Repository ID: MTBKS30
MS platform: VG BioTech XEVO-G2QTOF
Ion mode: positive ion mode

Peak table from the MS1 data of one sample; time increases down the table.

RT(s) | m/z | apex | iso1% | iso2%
324 | 1205.486 | 9.1e2 | - | -
324 | 1205.431 | 7.0e2 | - | -
324 | 739.325 | 8.1e2 | - | -
324 | 398.136 | 7.2e2 | - | -
324 | 1193.952 | 5.3e2 | - | -
324 | 1351.563 | 7.3e2 | - | -
324 | 1313.565 | 7.0e2 | - | -
324 | 1105.467 | 6.5e2 | - | -
324 | 1124.487 | 6.4e2 | - | -
324 | 1314.588 | 6.0e2 | - | -
324 | 483.226 | 1.3e3 | 30 | -
324 | 590.280 | 7.7e2 | - | -
324 | 1192.954 | 7.1e2 | - | -
324 | 1331.572 | 6.1e2 | - | -
325 | 483.222 | 1.5e3 | - | -
325 | 1005.508 | 9.5e2 | - | -
325 | 567.213 | 9.3e2 | - | -
325 | 1006.529 | 6.3e2 | - | -
325 | 1313.583 | 9.5e2 | - | -
325 | 1251.656 | 7.3e2 | - | -
325 | 459.309 | 7.8e2 | 35 | -
325 | 1253.629 | 5.2e2 | 37 | -
325 | 1272.648 | 8.3e2 | - | -
325 | 253.194 | 7.6e2 | - | -
325 | 1006.519 | 7.3e2 | - | -
325 | 1202.958 | 5.8e2 | - | -
325 | 1087.504 | 6.7e2 | - | -
325 | 1233.624 | 6.5e2 | 81 | -
325 | 750.370 | 1.3e3 | - | -
325 | 281.154 | 7.1e2 | - | -
325 | 690.360 | 1.6e3 | 24 | -
325 | 1251.625 | 1.4e3 | 77 | -
325 | 171.094 | 8.9e2 | - | -
325 | 1233.609 | 6.5e2 | 84 | 50
325 | 784.411 | 1.1e3 | 38 | -
325 | 187.097 | 5.9e2 | - | -
325 | 805.348 | 5.3e2 | - | -
325 | 671.343 | 9.6e2 | - | -
325 | 469.240 | 5.3e2 | - | -
325 | 1042.552 | 5.2e2 | - | -
326 | 255.211 | 1.7e3 | 23 | -
326 | 750.382 | 1.7e3 | - | -
326 | 1119.556 | 1.5e3 | 85 | -
326 | 1101.549 | 8.8e2 | - | -
326 | 406.281 | 7.8e2 | - | -
326 | 1192.947 | 7.8e2 | - | -
326 | 770.403 | 7.0e2 | - | -
326 | 1453.591 | 6.3e2 | - | -
326 | 1272.628 | 6.2e2 | - | -
326 | 1331.590 | 1.0e3 | 68 | -
326 | 1205.462 | 1.8e3 | - | -
326 | 987.513 | 7.5e2 | - | -
326 | 710.375 | 6.2e2 | - | -
326 | 1005.523 | 1.1e3 | - | -
326 | 1290.683 | 7.7e2 | - | -
326 | 1352.636 | 5.2e2 | - | -
326 | 1166.427 | 1.8e3 | - | -
326 | 1024.522 | 7.4e2 | - | -
326 | 1186.471 | 5.5e2 | 36 | -
326 | 784.430 | 5.2e2 | - | -
326 | 483.313 | 8.8e2 | 31 | -
326 | 1371.599 | 7.1e2 | - | -
326 | 1049.471 | 7.0e2 | - | -
326 | 413.210 | 8.0e2 | - | -
326 | 1462.590 | 6.2e2 | - | -
326 | 1335.622 | 5.8e2 | - | -
326 | 505.272 | 1.3e3 | - | -
326 | 151.075 | 9.2e2 | - | -
326 | 1192.465 | 6.3e2 | - | -
326 | 413.220 | 6.2e2 | - | -
327 | 1152.469 | 9.1e2 | - | -
327 | 1290.661 | 7.4e2 | - | -
327 | 487.262 | 1.5e3 | - | -
327 | 469.243 | 5.8e2 | - | -
327 | 1023.530 | 1.3e3 | - | -
327 | 1068.471 | 1.1e3 | - | -
327 | 1192.434 | 7.3e2 | - | -
327 | 483.309 | 6.2e2 | - | -
327 | 1088.477 | 6.1e2 | - | -
327 | 1024.548 | 5.7e2 | - | -
327 | 1205.501 | 8.2e2 | - | -
327 | 1071.496 | 8.1e2 | - | -
327 | 1120.571 | 7.9e2 | - | -
327 | 1153.460 | 7.3e2 | 38 | -
327 | 1494.079 | 6.1e2 | - | -
327 | 1152.490 | 5.4e2 | - | -
327 | 1005.506 | 8.6e2 | - | -
327 | 283.171 | 6.8e2 | - | -
327 | 1492.557 | 6.0e2 | - | -
327 | 690.356 | 5.8e2 | - | -
327 | 737.321 | 5.7e2 | - | -
327 | 1067.481 | 1.8e3 | - | -
327 | 407.259 | 1.1e3 | - | -
327 | 1271.635 | 6.8e2 | - | -
327 | 1152.974 | 1.1e3 | - | -
327 | 1371.634 | 6.7e2 | - | -
327 | 1493.580 | 6.1e2 | - | -
327 | 1069.473 | 5.3e2 | 43 | -
327 | 1161.964 | 5.1e2 | - | -
327 | 533.223 | 9.4e2 | 36 | -
327 | 1168.449 | 6.9e2 | - | -
327 | 1453.094 | 9.6e2 | 73 | -
328 | 281.154 | 1.1e3 | - | -
328 | 1370.594 | 8.9e2 | - | -
328 | 1183.952 | 7.8e2 | - | -
328 | 567.219 | 7.1e2 | - | -
328 | 1494.055 | 6.3e2 | - | -
328 | 935.414 | 5.9e2 | - | -
328 | 505.262 | 8.2e2 | - | -
328 | 1023.550 | 7.3e2 | - | -
328 | 652.240 | 5.1e2 | 51 | -
328 | 1201.960 | 1.8e3 | 49 | -
328 | 1463.100 | 6.7e2 | - | -
328 | 1462.572 | 5.2e2 | 88 | -
328 | 1205.467 | 1.7e3 | - | -
328 | 1351.606 | 1.2e3 | - | -
328 | 1153.477 | 9.7e2 | - | -
328 | 1161.978 | 8.6e2 | - | -
328 | 453.262 | 6.1e2 | - | -
328 | 1192.954 | 1.4e3 | - | -
328 | 1453.587 | 9.6e2 | - | -
328 | 769.398 | 9.1e2 | - | -
328 | 1161.999 | 6.3e2 | - | -
328 | 1153.980 | 5.6e2 | - | -
328 | 443.310 | 1.1e3 | - | -
328 | 439.285 | 1.0e3 | 28 | -
328 | 1049.461 | 6.6e2 | - | -
328 | 586.227 | 1.2e3 | - | -
328 | 1024.534 | 9.0e2 | - | -
328 | 705.347 | 6.0e2 | - | -
328 | 1461.591 | 5.8e2 | 171 | -
328 | 1147.421 | 5.2e2 | - | -
328 | 1152.473 | 1.0e3 | - | -
328 | 459.305 | 6.2e2 | - | -
328 | 379.122 | 6.1e2 | - | -
328 | 1183.938 | 5.4e2 | - | -
328 | 737.341 | 5.4e2 | - | -
329 | 1162.975 | 5.7e2 | - | -
329 | 1050.467 | 5.3e2 | - | -
329 | 1041.542 | 1.1e3 | 57 | -
329 | 689.374 | 7.0e2 | - | -
329 | 1120.557 | 6.9e2 | - | -
329 | 1161.485 | 8.2e2 | 77 | -
329 | 1452.580 | 7.6e2 | - | -
329 | 652.246 | 7.0e2 | - | -
329 | 533.234 | 6.6e2 | - | -
329 | 1148.426 | 5.3e2 | - | -
329 | 1193.455 | 1.2e3 | - | -
329 | 1005.517 | 1.0e3 | 64 | -
329 | 171.091 | 9.3e2 | - | -
329 | 501.329 | 9.0e2 | - | -
329 | 459.312 | 7.9e2 | - | -
329 | 413.214 | 7.9e2 | - | -
329 | 1269.612 | 6.0e2 | - | -
329 | 1444.080 | 5.8e2 | 71 | -
329 | 549.213 | 5.8e2 | - | -
329 | 1493.584 | 5.1e2 | 86 | -
329 | 1185.450 | 1.7e3 | 34 | -
329 | 1049.447 | 8.1e2 | - | -
329 | 1370.632 | 7.0e2 | - | -
329 | 201.163 | 5.7e2 | - | -
329 | 1369.598 | 1.4e3 | - | -
329 | 1087.465 | 8.7e2 | - | -
329 | 124.083 | 8.1e2 | - | -
329 | 737.330 | 5.8e2 | - | -
329 | 592.296 | 1.5e3 | - | -
329 | 1041.537 | 8.9e2 | - | -
329 | 1152.497 | 5.4e2 | - | -
329 | 1124.504 | 1.2e3 | - | -
329 | 575.281 | 5.8e2 | - | -
329 | 1192.450 | 1.0e3 | - | -
329 | 1152.456 | 7.3e2 | - | -
329 | 1193.951 | 7.0e2 | - | -
329 | 1143.967 | 6.2e2 | - | -
330 | 1202.943 | 7.6e2 | - | -
330 | 459.308 | 6.4e2 | - | -
330 | 127.039 | 5.3e2 | - | -
330 | 1193.552 | 1.3e3 | - | -
330 | 567.212 | 7.2e2 | - | -
330 | 708.356 | 6.5e2 | - | -
330 | 1161.471 | 6.0e2 | - | -
330 | 443.315 | 1.6e3 | - | -
330 | 425.305 | 1.4e3 | 31 | -
330 | 1024.536 | 9.0e2 | - | -
330 | 1350.589 | 1.2e3 | 50 | -
330 | 593.298 | 7.7e2 | - | -
330 | 1493.560 | 7.1e2 | - | -
330 | 407.295 | 9.6e2 | - | -
330 | 1347.587 | 7.9e2 | - | -
330 | 1268.632 | 6.5e2 | - | -
330 | 1494.074 | 5.5e2 | - | -
330 | 444.320 | 5.4e2 | - | -
330 | 1087.480 | 1.4e3 | - | -
330 | 1194.552 | 7.8e2 | 34 | -
330 | 107.085 | 7.8e2 | - | -
330 | 1162.996 | 5.6e2 | - | -
330 | 1285.636 | 8.2e2 | - | -
330 | 1202.953 | 6.9e2 | - | -
330 | 1042.558 | 6.5e2 | - | -
330 | 1286.619 | 5.6e2 | - | -
